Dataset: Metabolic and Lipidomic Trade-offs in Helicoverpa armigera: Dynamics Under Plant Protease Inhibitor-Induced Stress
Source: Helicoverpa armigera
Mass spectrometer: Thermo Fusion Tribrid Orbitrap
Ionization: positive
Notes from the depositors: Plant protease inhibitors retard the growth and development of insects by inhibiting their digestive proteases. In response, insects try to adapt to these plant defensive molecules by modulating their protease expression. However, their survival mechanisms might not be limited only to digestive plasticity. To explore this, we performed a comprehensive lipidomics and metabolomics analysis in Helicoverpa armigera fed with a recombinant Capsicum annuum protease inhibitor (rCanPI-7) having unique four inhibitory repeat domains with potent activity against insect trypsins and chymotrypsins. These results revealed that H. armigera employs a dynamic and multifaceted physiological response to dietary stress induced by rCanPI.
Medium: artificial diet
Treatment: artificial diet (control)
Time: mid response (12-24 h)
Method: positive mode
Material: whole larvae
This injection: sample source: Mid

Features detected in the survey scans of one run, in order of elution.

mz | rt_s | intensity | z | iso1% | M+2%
442.3496 | 96 | 1.6e5 | - | - | -
302.2701 | 96 | 1.1e5 | - | - | -
470.3445 | 96 | 1.1e5 | - | - | -
635.2566 | 96 | 9.4e4 | - | - | -
619.2815 | 98 | 6.9e5 | 1 | 37 | -
614.3263 | 98 | 6.9e5 | 1 | 29 | -
410.2873 | 98 | 3.2e5 | 1 | 21 | -
560.3288 | 98 | 1.4e5 | - | - | -
284.2927 | 98 | 8.3e4 | - | - | -
302.3136 | 100 | 1.1e6 | - | - | -
302.2935 | 100 | 9.6e5 | 1 | 28 | -
449.2957 | 100 | 8.4e5 | 1 | 26 | -
465.2697 | 100 | 3.3e5 | 1 | 19 | -
852.5314 | 100 | 3.2e5 | 1 | 47 | -
580.2765 | 100 | 2.3e5 | - | - | -
850.5154 | 100 | 1.9e5 | - | - | -
275.1988 | 100 | 1.8e5 | - | - | -
302.3222 | 100 | 1.6e5 | - | - | -
281.2455 | 100 | 1.6e5 | - | - | -
303.8672 | 100 | 1.6e5 | - | - | -
300.7513 | 100 | 1.5e5 | - | - | -
305.3108 | 100 | 9.2e4 | - | - | -
540.3529 | 100 | 6.2e4 | - | - | -
442.3137 | 100 | 5.8e4 | - | - | -
403.2540 | 100 | 5.0e4 | - | - | -
1057.6164 | 102 | 4.3e5 | 1 | 56 | -
519.2995 | 102 | 3.5e5 | - | - | -
834.5209 | 102 | 1.8e5 | - | - | -
1118.5721 | 102 | 1.6e5 | 1 | 81 | 45
440.3340 | 102 | 1.6e5 | - | - | -
870.5202 | 102 | 1.2e5 | - | - | -
1136.5947 | 102 | 8.7e4 | - | - | -
1114.6134 | 102 | 8.3e4 | - | - | -
1140.5538 | 102 | 7.7e4 | - | - | -
355.2818 | 102 | 7.4e4 | - | - | -
799.4614 | 102 | 6.3e4 | - | - | -
1015.5699 | 103 | 9.4e5 | 1 | 54 | 21
306.2769 | 103 | 7.8e5 | 1 | 19 | -
500.3101 | 103 | 6.5e5 | 1 | 28 | -
564.3022 | 103 | 5.3e5 | 1 | 28 | -
1072.5670 | 103 | 3.3e5 | 1 | 63 | -
1039.5937 | 103 | 3.0e5 | 1 | 66 | -
1043.5517 | 103 | 2.2e5 | 1 | 66 | -
288.2513 | 103 | 1.4e5 | - | - | -
701.3850 | 103 | 1.3e5 | - | - | -
476.3001 | 103 | 1.0e5 | - | - | -
975.5385 | 103 | 9.9e4 | - | - | -
371.1958 | 103 | 8.0e4 | - | - | -
602.2732 | 103 | 7.3e4 | - | - | -
1062.5782 | 103 | 6.1e4 | - | - | -
852.4770 | 103 | 5.5e4 | - | - | -
249.1680 | 103 | 5.0e4 | - | - | -
996.5087 | 103 | 4.2e4 | - | - | -
997.5466 | 105 | 1.0e6 | 1 | 53 | 21
500.2735 | 105 | 9.7e5 | 1 | 33 | -
544.2612 | 105 | 9.4e5 | 1 | 25 | 7
272.2929 | 105 | 8.3e5 | 1 | 20 | -
419.2375 | 105 | 3.6e5 | 1 | 19 | -
518.2851 | 105 | 2.9e5 | - | - | -
514.2300 | 105 | 2.8e5 | - | - | -
775.5916 | 105 | 1.7e5 | 1 | 72 | -
1094.5491 | 105 | 1.6e5 | - | - | -
1038.5546 | 105 | 1.4e5 | - | - | -
1037.5518 | 105 | 1.3e5 | - | - | -
609.2928 | 105 | 1.2e5 | - | - | -
540.2786 | 105 | 1.0e5 | - | - | -
561.2783 | 105 | 9.7e4 | - | - | -
349.3189 | 105 | 9.6e4 | - | - | -
880.5615 | 105 | 8.5e4 | - | - | -
536.2110 | 105 | 7.0e4 | - | - | -
511.8263 | 105 | 6.9e4 | - | - | -
786.5963 | 105 | 6.3e4 | - | - | -
279.2777 | 105 | 5.7e4 | - | - | -
657.4310 | 105 | 5.1e4 | - | - | -
256.2981 | 105 | 4.9e4 | - | - | -
624.2636 | 105 | 4.9e4 | - | - | -
322.2930 | 105 | 4.1e4 | - | - | -
490.2871 | 107 | 9.8e5 | 1 | 21 | -
293.1727 | 107 | 2.7e5 | - | - | -
1019.5287 | 107 | 2.5e5 | 1 | 52 | 26
786.5212 | 107 | 2.5e5 | - | - | -
973.5232 | 107 | 2.4e5 | 1 | 64 | -
943.5728 | 107 | 1.5e5 | 1 | 49 | -
872.5361 | 107 | 1.4e5 | - | - | -
426.2584 | 107 | 1.3e5 | - | - | -
560.2354 | 107 | 1.2e5 | - | - | -
847.5472 | 107 | 1.2e5 | 1 | 71 | -
782.5650 | 107 | 1.2e5 | - | - | -
277.1779 | 107 | 8.8e4 | - | - | -
1041.5100 | 107 | 7.5e4 | - | - | -
659.3395 | 107 | 7.0e4 | - | - | -
858.5179 | 107 | 6.6e4 | - | - | -
804.5303 | 107 | 6.2e4 | - | - | -
965.5551 | 107 | 6.2e4 | - | - | -
1035.4965 | 107 | 5.9e4 | - | - | -
882.5551 | 107 | 5.2e4 | - | - | -
414.3550 | 107 | 5.2e4 | - | - | -
338.3393 | 107 | 5.2e4 | - | - | -
429.2695 | 109 | 9.3e5 | 1 | 24 | -
339.2482 | 109 | 7.8e5 | 1 | 18 | -
